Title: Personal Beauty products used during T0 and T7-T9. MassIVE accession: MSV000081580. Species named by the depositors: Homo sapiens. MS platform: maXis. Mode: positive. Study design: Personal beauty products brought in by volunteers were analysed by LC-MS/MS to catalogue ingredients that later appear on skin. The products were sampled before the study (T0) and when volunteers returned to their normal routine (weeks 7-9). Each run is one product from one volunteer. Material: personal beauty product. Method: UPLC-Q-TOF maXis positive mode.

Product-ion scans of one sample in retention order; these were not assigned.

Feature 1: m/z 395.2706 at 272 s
strong (>30%): 118.086 275.088 297.105
medium (5-30%): 118.859 119.906 191.053 247.008 291.074 317.022 333.017 337.217 351.046 352.101 355.061 359.243 370.085 377.086 390.919 393.218

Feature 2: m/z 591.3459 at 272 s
strong (>30%): 278.190 314.997 386.268 403.163 573.399
medium (5-30%): 191.086 221.140 234.063 266.987 275.002 279.194 281.071 287.123 316.969 357.020 396.129 456.140 486.894 490.964 508.003 531.034 556.619 562.870

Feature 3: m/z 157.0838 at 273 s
strong (>30%): 157.084
medium (5-30%): 129.012

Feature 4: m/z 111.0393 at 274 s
strong (>30%): 87.005 88.024 97.031 99.010 108.013
medium (5-30%): 92.940 97.128 100.033

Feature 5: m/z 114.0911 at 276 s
strong (>30%): 114.091
medium (5-30%): 104.011

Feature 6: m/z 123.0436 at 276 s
strong (>30%): 79.017 88.021 97.028 111.040
medium (5-30%): 79.051 82.021 90.874 91.028 100.034 102.036 104.011 105.031 109.036 112.023 123.047

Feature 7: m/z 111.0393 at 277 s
strong (>30%): 92.076 108.019
medium (5-30%): 91.885

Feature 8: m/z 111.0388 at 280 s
strong (>30%): 87.004 88.023 97.028 99.012
medium (5-30%): 93.038 105.013

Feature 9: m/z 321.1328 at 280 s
strong (>30%): 114.033 209.070 241.180 241.208 242.188 261.040 297.112
medium (5-30%): 137.068 238.174 257.143 263.110 303.163 303.295

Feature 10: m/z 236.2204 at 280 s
strong (>30%): 159.117 177.084 179.066 194.981 212.992 216.108 219.054
medium (5-30%): 161.135

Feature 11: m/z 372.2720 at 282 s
strong (>30%): 157.084
medium (5-30%): 143.973 155.001 157.015 157.948 158.086 159.095 159.185 216.193 224.127 238.082 238.181 239.179 245.935 310.248 329.139 334.244 338.214 349.126 362.218
weak (<5%): 291.974 323.161

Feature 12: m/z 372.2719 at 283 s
strong (>30%): 157.085
medium (5-30%): 158.084 187.024 199.032 213.146 238.182 239.210 242.013 257.136 289.323 302.855 311.072 312.849 313.169 313.214 317.160 328.912 331.227
